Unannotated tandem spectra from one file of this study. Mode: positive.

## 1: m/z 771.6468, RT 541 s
771.6465 ... 1000 | 85.7393 ... 49

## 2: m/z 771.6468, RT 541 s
771.6467 ... 1000 | 85.7393 ... 50

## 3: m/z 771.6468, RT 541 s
771.6469 ... 1000

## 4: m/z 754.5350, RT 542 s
754.5349 ... 1000

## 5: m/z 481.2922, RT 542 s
481.2921 ... 1000 | 355.2242 ... 412

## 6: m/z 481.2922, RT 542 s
481.2917 ... 1000 | 355.2244 ... 379

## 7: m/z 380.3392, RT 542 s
202.0777 ... 1000 | 144.9821 ... 194 | 203.0809 ... 136 | 81.0447 ... 130 | 377.3201 ... 109 | 146.9803 ... 87 | 380.3392 ... 35 | 378.3235 ... 34 | 107.9667 ... 14 | 82.0525 ... 13

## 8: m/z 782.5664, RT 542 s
782.5663 ... 1000

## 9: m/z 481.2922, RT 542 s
481.2919 ... 1000 | 355.2242 ... 268 | 53.4772 ... 49

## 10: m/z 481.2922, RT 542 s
481.2918 ... 1000 | 355.2243 ... 261

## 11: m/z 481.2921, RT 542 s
481.2921 ... 1000 | 377.3201 ... 501 | 379.3362 ... 246 | 378.3235 ... 172 | 380.3392 ... 78

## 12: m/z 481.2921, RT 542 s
481.2921 ... 1000 | 355.2244 ... 257

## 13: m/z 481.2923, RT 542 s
481.2924 ... 1000 | 355.2246 ... 258 | 53.4773 ... 49

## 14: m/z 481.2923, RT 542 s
481.2919 ... 1000 | 355.2243 ... 315

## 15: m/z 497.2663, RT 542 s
497.2686 ... 1000

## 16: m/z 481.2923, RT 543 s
481.2924 ... 1000 | 355.2244 ... 354

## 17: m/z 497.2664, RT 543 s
497.2664 ... 1000

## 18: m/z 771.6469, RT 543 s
771.6464 ... 1000 | 95.0855 ... 10 | 515.4073 ... 7 | 81.0699 ... 6 | 517.4208 ... 5

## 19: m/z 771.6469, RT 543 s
771.6452 ... 1000 | 85.7393 ... 46

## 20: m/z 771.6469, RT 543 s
771.6462 ... 1000 | 85.7394 ... 48

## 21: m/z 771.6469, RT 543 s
771.6461 ... 1000 | 85.7394 ... 48

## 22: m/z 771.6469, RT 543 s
771.6461 ... 1000 | 85.7393 ... 48

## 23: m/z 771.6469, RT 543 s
771.6464 ... 1000

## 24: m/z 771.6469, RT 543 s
771.6467 ... 1000

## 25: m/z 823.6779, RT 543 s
823.6781 ... 1000 | 823.5133 ... 71

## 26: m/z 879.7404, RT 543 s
879.7408 ... 1000 | 97.7500 ... 51

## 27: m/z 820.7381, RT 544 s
820.7377 ... 1000

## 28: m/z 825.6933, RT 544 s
825.6934 ... 1000

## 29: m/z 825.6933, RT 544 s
825.6935 ... 1000

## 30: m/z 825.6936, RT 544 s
825.6929 ... 1000 | 91.7446 ... 49

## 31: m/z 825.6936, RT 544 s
825.6929 ... 1000 | 91.7446 ... 49

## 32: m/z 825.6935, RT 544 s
825.6931 ... 1000 | 91.7446 ... 50

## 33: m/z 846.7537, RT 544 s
846.7537 ... 1000

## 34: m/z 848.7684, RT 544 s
848.7684 ... 1000

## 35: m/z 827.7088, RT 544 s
827.7088 ... 1000

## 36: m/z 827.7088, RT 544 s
827.7091 ... 1000 | 91.9686 ... 50

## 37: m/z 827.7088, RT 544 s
827.7098 ... 1000

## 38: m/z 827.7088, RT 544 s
827.7100 ... 1000

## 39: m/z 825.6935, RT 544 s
825.6938 ... 1000

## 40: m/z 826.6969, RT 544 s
826.6975 ... 1000

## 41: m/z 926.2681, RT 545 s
355.0699 ... 1000 | 371.1011 ... 982 | 926.2717 ... 870 | 357.0679 ... 612 | 373.0997 ... 608 | 429.0889 ... 556 | 356.0706 ... 540 | 431.0871 ... 521 | 372.1019 ... 505 | 102.8658 ... 472

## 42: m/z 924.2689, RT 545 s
924.2689 ... 1000

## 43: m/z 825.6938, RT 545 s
825.6929 ... 1000 | 91.7446 ... 48

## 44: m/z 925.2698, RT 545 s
355.0701 ... 1000

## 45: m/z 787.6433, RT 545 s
787.6440 ... 1000

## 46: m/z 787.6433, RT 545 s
787.6413 ... 1000 | 184.0734 ... 201

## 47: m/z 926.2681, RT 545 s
924.2690 ... 1000 | 926.2682 ... 776

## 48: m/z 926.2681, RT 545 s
355.0699 ... 1000 | 371.1011 ... 903 | 926.2717 ... 790 | 357.0679 ... 598 | 429.0882 ... 531 | 373.0991 ... 514 | 372.1019 ... 482 | 356.0706 ... 473

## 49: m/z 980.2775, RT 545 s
299.0618 ... 1000 | 149.0449 ... 970 | 225.0431 ... 871 | 355.0698 ... 744 | 429.0883 ... 695 | 221.0844 ... 509 | 281.0511 ... 476 | 239.0948 ... 374 | 167.0555 ... 366 | 285.0096 ... 365 | 359.0285 ... 353 | 283.0302 ... 342 | 503.1073 ... 312

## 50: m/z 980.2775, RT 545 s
299.0616 ... 1000 | 355.0696 ... 832 | 429.0886 ... 819 | 149.0449 ... 794 | 225.0430 ... 753 | 221.0842 ... 425 | 167.0554 ... 424 | 281.0511 ... 418 | 239.0948 ... 390 | 359.0285 ... 365 | 503.1076 ... 345 | 285.0098 ... 329 | 114.0732 ... 309

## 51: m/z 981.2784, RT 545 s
981.2789 ... 1000 | 299.0617 ... 300 | 429.0885 ... 233 | 355.0698 ... 216 | 430.0891 ... 181 | 149.0449 ... 155 | 239.0952 ... 131 | 221.0845 ... 130 | 503.1075 ... 126 | 359.0287 ... 124 | 504.1077 ... 122 | 356.0708 ... 118 | 225.0432 ... 116 | 300.0624 ... 113

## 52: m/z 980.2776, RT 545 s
980.2771 ... 1000 | 429.0884 ... 444 | 299.0617 ... 423 | 355.0698 ... 372 | 503.1072 ... 257 | 221.0843 ... 214 | 149.0448 ... 209 | 281.0511 ... 193 | 359.0282 ... 189 | 239.0950 ... 179 | 225.0427 ... 163 | 415.0362 ... 102 | 285.0096 ... 96

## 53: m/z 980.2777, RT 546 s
980.2778 ... 1000 | 299.0618 ... 359 | 429.0887 ... 357 | 355.0700 ... 293 | 503.1072 ... 228 | 359.0286 ... 166 | 239.0952 ... 166 | 221.0846 ... 164 | 149.0450 ... 161 | 225.0431 ... 141 | 281.0511 ... 128

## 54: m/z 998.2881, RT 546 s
998.2883 ... 1000

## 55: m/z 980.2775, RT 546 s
980.2771 ... 1000 | 299.0618 ... 363 | 429.0886 ... 331 | 355.0699 ... 290 | 503.1069 ... 230 | 239.0950 ... 173 | 359.0286 ... 167 | 225.0430 ... 150 | 221.0845 ... 147 | 149.0450 ... 138 | 281.0511 ... 113 | 167.0556 ... 91 | 285.0101 ... 82 | 415.0364 ... 75

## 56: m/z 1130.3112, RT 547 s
1130.3129 ... 1000 | 1128.3158 ... 731

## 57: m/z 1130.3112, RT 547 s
1130.3123 ... 1000 | 355.0699 ... 389 | 429.0884 ... 242 | 299.0617 ... 232 | 371.1009 ... 151 | 221.0844 ... 149 | 225.0429 ... 142 | 149.0449 ... 133 | 359.0285 ... 131 | 239.0949 ... 121 | 285.0095 ... 117 | 356.0706 ... 114 | 281.0509 ... 100

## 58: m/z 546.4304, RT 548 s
150.0551 ... 1000 | 546.4308 ... 331

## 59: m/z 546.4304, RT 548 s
150.0551 ... 1000 | 546.4302 ... 454

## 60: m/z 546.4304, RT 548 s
150.0550 ... 1000 | 546.4303 ... 388

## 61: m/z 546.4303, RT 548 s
150.0551 ... 1000 | 546.4306 ... 364

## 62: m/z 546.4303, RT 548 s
150.0550 ... 1000 | 546.4305 ... 296

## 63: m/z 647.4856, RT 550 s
647.4853 ... 1000 | 71.9433 ... 49

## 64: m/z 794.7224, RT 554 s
794.7225 ... 1000

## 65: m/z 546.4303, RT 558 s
546.4303 ... 1000

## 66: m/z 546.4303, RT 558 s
546.4304 ... 1000 | 150.0551 ... 581

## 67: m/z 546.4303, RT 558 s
546.4301 ... 1000 | 150.0550 ... 522

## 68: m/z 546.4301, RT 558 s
150.0550 ... 1000 | 546.4301 ... 394

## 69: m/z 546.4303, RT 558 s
546.4304 ... 1000 | 150.0551 ... 580

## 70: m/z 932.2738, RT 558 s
906.2587 ... 1000 | 907.2595 ... 873 | 908.2579 ... 768 | 909.2571 ... 434 | 910.2559 ... 238 | 911.2561 ... 100 | 932.2739 ... 67 | 912.2566 ... 35 | 913.2588 ... 12

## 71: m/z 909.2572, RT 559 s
906.2589 ... 1000 | 907.2597 ... 870 | 909.2574 ... 446

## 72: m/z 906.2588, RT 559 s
906.2589 ... 1000

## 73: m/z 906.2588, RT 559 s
429.0888 ... 1000 | 355.0698 ... 924 | 149.0450 ... 671 | 225.0430 ... 607 | 299.0618 ... 587 | 285.0098 ... 381 | 221.0845 ... 348 | 239.0950 ... 333 | 359.0284 ... 305 | 167.0557 ... 294 | 114.0733 ... 262 | 281.0514 ... 220 | 344.9763 ... 180 | 283.0305 ... 177

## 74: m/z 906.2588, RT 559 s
429.0887 ... 1000 | 355.0697 ... 922 | 149.0450 ... 733 | 225.0429 ... 631 | 299.0617 ... 600 | 221.0845 ... 387 | 285.0096 ... 369 | 359.0281 ... 337 | 239.0953 ... 333 | 167.0555 ... 300 | 114.0734 ... 234 | 281.0509 ... 226 | 283.0305 ... 202 | 344.9776 ... 163

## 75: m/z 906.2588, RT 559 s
429.0885 ... 1000 | 355.0697 ... 946 | 149.0449 ... 619 | 225.0430 ... 562 | 299.0616 ... 504 | 221.0844 ... 349 | 285.0096 ... 346 | 359.0284 ... 310 | 167.0555 ... 308 | 239.0949 ... 304 | 114.0733 ... 267 | 283.0305 ... 215 | 281.0509 ... 214 | 268.9785 ... 150

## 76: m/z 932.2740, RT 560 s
932.2399 ... 1000

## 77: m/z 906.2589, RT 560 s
906.2585 ... 1000 | 429.0884 ... 504 | 355.0699 ... 356 | 299.0620 ... 186 | 359.0286 ... 166 | 239.0950 ... 141 | 221.0843 ... 139 | 225.0430 ... 98 | 149.0451 ... 98 | 285.0099 ... 94 | 281.0511 ... 64 | 167.0555 ... 61 | 295.1031 ... 55 | 503.1085 ... 40

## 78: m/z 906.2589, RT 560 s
906.2592 ... 1000 | 429.0889 ... 466 | 355.0702 ... 395 | 299.0620 ... 177 | 359.0288 ... 165 | 239.0953 ... 136 | 221.0846 ... 133 | 225.0432 ... 113 | 149.0450 ... 109 | 285.0099 ... 105 | 167.0555 ... 58 | 281.0515 ... 52 | 295.1029 ... 47 | 341.0175 ... 42

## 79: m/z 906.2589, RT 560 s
906.2587 ... 1000 | 429.0887 ... 597 | 355.0699 ... 498 | 299.0618 ... 224 | 359.0286 ... 194 | 239.0950 ... 173 | 221.0843 ... 154 | 225.0431 ... 114 | 149.0450 ... 105 | 285.0097 ... 97 | 281.0506 ... 65 | 167.0553 ... 65 | 295.1035 ... 58 | 430.0884 ... 50

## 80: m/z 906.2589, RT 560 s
906.2588 ... 1000 | 429.0885 ... 514 | 355.0699 ... 403 | 299.0618 ... 205 | 359.0286 ... 184 | 239.0949 ... 154 | 221.0844 ... 139 | 225.0430 ... 121 | 149.0450 ... 109 | 285.0097 ... 102 | 281.0510 ... 64 | 167.0556 ... 57 | 295.1042 ... 50 | 341.0184 ... 49

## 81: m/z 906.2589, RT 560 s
906.2589 ... 1000 | 429.0887 ... 511 | 355.0699 ... 415 | 299.0617 ... 205 | 359.0282 ... 169 | 239.0950 ... 164 | 221.0844 ... 135 | 225.0430 ... 123 | 285.0098 ... 108 | 149.0450 ... 107 | 167.0555 ... 66 | 281.0516 ... 63 | 430.0899 ... 47 | 295.1029 ... 45

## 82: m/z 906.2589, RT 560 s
906.2586 ... 1000 | 429.0887 ... 555 | 355.0698 ... 428 | 299.0619 ... 193 | 359.0284 ... 174 | 239.0952 ... 156 | 221.0846 ... 135 | 225.0432 ... 114 | 285.0098 ... 105 | 149.0451 ... 95 | 281.0516 ... 60 | 167.0558 ... 51 | 295.1034 ... 50 | 341.0181 ... 47

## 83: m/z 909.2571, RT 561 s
909.2599 ... 1000

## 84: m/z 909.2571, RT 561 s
909.2596 ... 1000

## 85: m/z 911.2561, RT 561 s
911.2515 ... 1000 | 910.7943 ... 781

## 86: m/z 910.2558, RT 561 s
909.7879 ... 1000 | 910.2571 ... 632

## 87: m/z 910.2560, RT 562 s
910.2523 ... 1000 | 909.7744 ... 253

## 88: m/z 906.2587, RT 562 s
906.2581 ... 1000 | 429.0885 ... 561 | 355.0698 ... 433 | 299.0615 ... 224 | 359.0282 ... 179 | 239.0951 ... 164 | 221.0843 ... 144 | 225.0429 ... 130 | 149.0451 ... 96 | 285.0097 ... 95 | 281.0508 ... 68 | 167.0555 ... 59 | 295.1031 ... 58 | 341.0176 ... 47

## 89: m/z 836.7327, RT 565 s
836.7328 ... 1000

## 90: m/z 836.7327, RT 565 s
547.4719 ... 1000 | 95.0855 ... 191

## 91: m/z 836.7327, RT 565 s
547.4716 ... 1000 | 95.0855 ... 180
